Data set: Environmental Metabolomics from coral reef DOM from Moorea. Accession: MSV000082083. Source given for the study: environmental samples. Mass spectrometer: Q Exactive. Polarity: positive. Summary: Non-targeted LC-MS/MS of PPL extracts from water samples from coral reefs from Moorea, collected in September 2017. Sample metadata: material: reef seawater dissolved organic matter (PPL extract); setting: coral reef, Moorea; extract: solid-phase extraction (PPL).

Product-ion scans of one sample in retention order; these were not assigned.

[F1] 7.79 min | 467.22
294.1013|999
276.0909|675
449.2735|325
84.9599|168
179.0384|117
317.1163|62
312.1130|52
197.0497|49
102.0555|45
266.1083|41
119.0861|41
123.0807|37
124.0763|32
109.0648|29

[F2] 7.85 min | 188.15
188.1461|999
170.1356|176
141.1371|123
142.1406|81
152.1249|51
112.1024|51
127.1216|31
113.1059|25
99.0990|23
111.0990|20
126.1179|20
100.1024|19
97.0835|16
144.0920|14

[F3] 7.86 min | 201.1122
83.0858|999
111.0806|468
93.0701|52
185.1414|51
173.0968|38
145.1018|33
159.1172|29
81.0703|28
95.0857|26
91.0544|20

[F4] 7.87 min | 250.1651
111.0806|999
83.0858|615
201.1123|193
143.1069|87
218.1478|74
219.1230|68
233.1388|39
200.1370|34
129.0911|29
91.0391|26

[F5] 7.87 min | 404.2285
117.0548|999
121.0649|515
165.0913|275
93.0701|105
161.0812|90
209.1173|87
404.2251|46
87.0443|44
135.0803|40
147.0807|39
89.0599|36
91.0542|28
295.1182|25
179.1067|24

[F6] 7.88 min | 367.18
335.1504|999
243.1379|916
289.1438|886
275.1283|810
229.1226|808
117.0545|764
271.1336|725
231.1136|713
173.0967|693
145.1018|672
201.0918|656
303.1315|652
187.1118|652
257.1172|642

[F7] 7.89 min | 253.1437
221.1176|999
253.1439|498
141.0548|470
207.1383|428
175.1121|297
147.1170|256
113.0599|243
197.0805|233
203.1064|225
133.1013|224
193.0857|218
193.1230|215
119.0857|185
235.1326|175

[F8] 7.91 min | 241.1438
209.1176|999
191.1069|380
167.1069|233
177.0914|129
123.0806|116
163.1120|99
131.0857|97
241.1436|81
159.0808|80
149.0964|76
107.0857|74
121.1014|64
181.0863|56
93.0701|46

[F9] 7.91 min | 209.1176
209.1170|999
191.1069|922
149.0963|477
163.1121|414
84.9599|358
177.0912|338
167.1070|314
131.0857|310
135.0806|271
123.0805|256
107.0856|248
121.1015|238
163.0389|206
133.1012|147

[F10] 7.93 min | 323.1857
231.1020|999
273.1486|933
245.1537|796
323.1851|779
185.1326|778
145.1014|726
227.1437|703
159.1173|681
245.1177|615
199.1486|606
255.1385|580
287.1643|574
157.1014|565
189.0914|551

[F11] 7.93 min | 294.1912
117.0547|999
111.0806|196
143.1068|185
83.0857|165
135.0652|45
103.0391|30

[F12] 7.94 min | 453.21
101.0599|999
283.1329|729
357.1698|650
417.1881|622
145.1016|606
123.0806|586
187.1126|560
403.1761|550
163.0753|548
447.3495|536
95.0492|531
161.0963|527
133.1013|510
173.0970|463

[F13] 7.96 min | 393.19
393.1908|999
315.1584|420
343.1549|399
361.1683|337
283.1336|331
255.1382|316
297.1493|281
145.1018|268
273.1122|267
171.1173|266
157.1016|255
241.1227|253
135.0810|249
375.1803|249

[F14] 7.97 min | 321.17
321.1695|999
155.1066|403
303.1594|398
149.0235|385
117.0549|370
243.1382|293
89.0600|282
157.1018|229
257.1542|219
289.1429|218
173.0962|214
151.0968|210
109.1014|208
215.1075|208

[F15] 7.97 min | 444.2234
395.1735|999
377.1581|843
317.1393|759
303.1240|594
335.1498|586
289.1440|583
155.0707|577
349.1660|564
395.1314|495
367.1766|493
409.1836|455
187.1122|439
345.1334|418
257.1175|392

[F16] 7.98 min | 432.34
305.1389|999
383.1737|942
323.1506|860
323.1137|842
291.1234|836
273.1134|824
351.1437|794
365.1616|760
333.1341|715
287.1278|701
337.1645|667
119.0859|658
133.1017|647
245.1179|641

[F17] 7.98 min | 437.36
95.0860|999
123.0811|981
299.1658|888
171.1178|878
313.1449|861
341.1773|849
377.1590|813
157.1023|810
105.0700|807
145.1020|803
253.1239|793
401.1965|748
201.0911|730
95.0496|730

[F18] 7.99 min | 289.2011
221.1541|999
193.1589|296
113.0962|274
85.1014|177
253.1802|175
129.0547|170
137.0599|110
81.0701|104
239.1645|97
95.0856|96
177.1274|82
111.0442|80
179.1432|76
203.1432|74

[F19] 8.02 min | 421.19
421.1855|999
389.1569|228
343.1532|161
121.0648|155
283.1329|149
93.0701|140
329.1386|135
241.1224|132
315.1595|130
109.0649|127
255.1384|127
119.0858|126
159.1174|121
105.0699|119

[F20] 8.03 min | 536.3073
117.0548|999
121.0650|599
165.0913|244
93.0700|109
161.0812|101
209.1171|81
536.3084|77
87.0443|74
147.0805|61
89.0599|54
91.0542|35
133.0861|32
135.0807|24
447.3469|23

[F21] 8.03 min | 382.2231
347.1861|999
365.1972|612
301.1796|244
273.1848|213
291.1950|193
319.1911|177
147.1171|110
217.1228|98
195.1387|86
101.0599|81
125.0599|80
333.1702|77
329.1748|75
283.1695|73

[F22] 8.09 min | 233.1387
83.0858|999
111.0806|743
143.1069|115
93.0701|23
129.0912|20
201.1123|20

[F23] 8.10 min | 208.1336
84.9599|999
208.1335|728
143.9971|303
125.9864|229
102.9704|143
120.9810|32
132.1199|27
167.0132|25
165.0785|22

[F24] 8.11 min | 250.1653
111.0806|999
83.0858|823
143.1069|237
201.1122|190
219.1231|70
233.1373|33
129.0911|29
91.0391|22
93.0700|21
175.0761|21

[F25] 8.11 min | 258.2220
258.2218|999
139.0755|180
195.1382|168
241.1438|93
223.1334|45
111.0806|36
191.1071|14
163.1120|8
107.0856|7
209.1176|7
227.1279|6
121.1012|6
149.1324|5
93.0701|5

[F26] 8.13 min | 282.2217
282.2218|999
102.0907|162
103.0940|124
163.1153|104
84.0802|67
85.0835|51
161.1271|19
265.1447|18
129.1005|12
225.1149|9
101.0872|9
247.1331|8
100.1022|7
264.1670|6

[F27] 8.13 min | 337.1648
337.1635|999
217.1228|716
245.1175|716
259.1331|672
319.2373|650
305.1386|642
277.1438|628
287.1284|575
231.1381|561
199.1114|490
171.1171|483
157.1013|476
319.1598|474
121.1013|460

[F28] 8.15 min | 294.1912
117.0547|999
143.1068|559
83.0857|255
111.0806|251

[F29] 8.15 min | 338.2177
117.0548|999
143.1069|430
155.1069|275
83.0858|255
161.0811|245
111.0806|236
289.1650|53
129.0912|24
99.0442|20

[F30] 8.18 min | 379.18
159.1172|999
301.1435|977
347.1498|948
199.1131|902
287.1276|874
157.1019|838
241.1230|812
187.1122|797
301.1797|790
259.1324|790
329.1762|788
361.2028|750
319.1549|738
273.1492|732
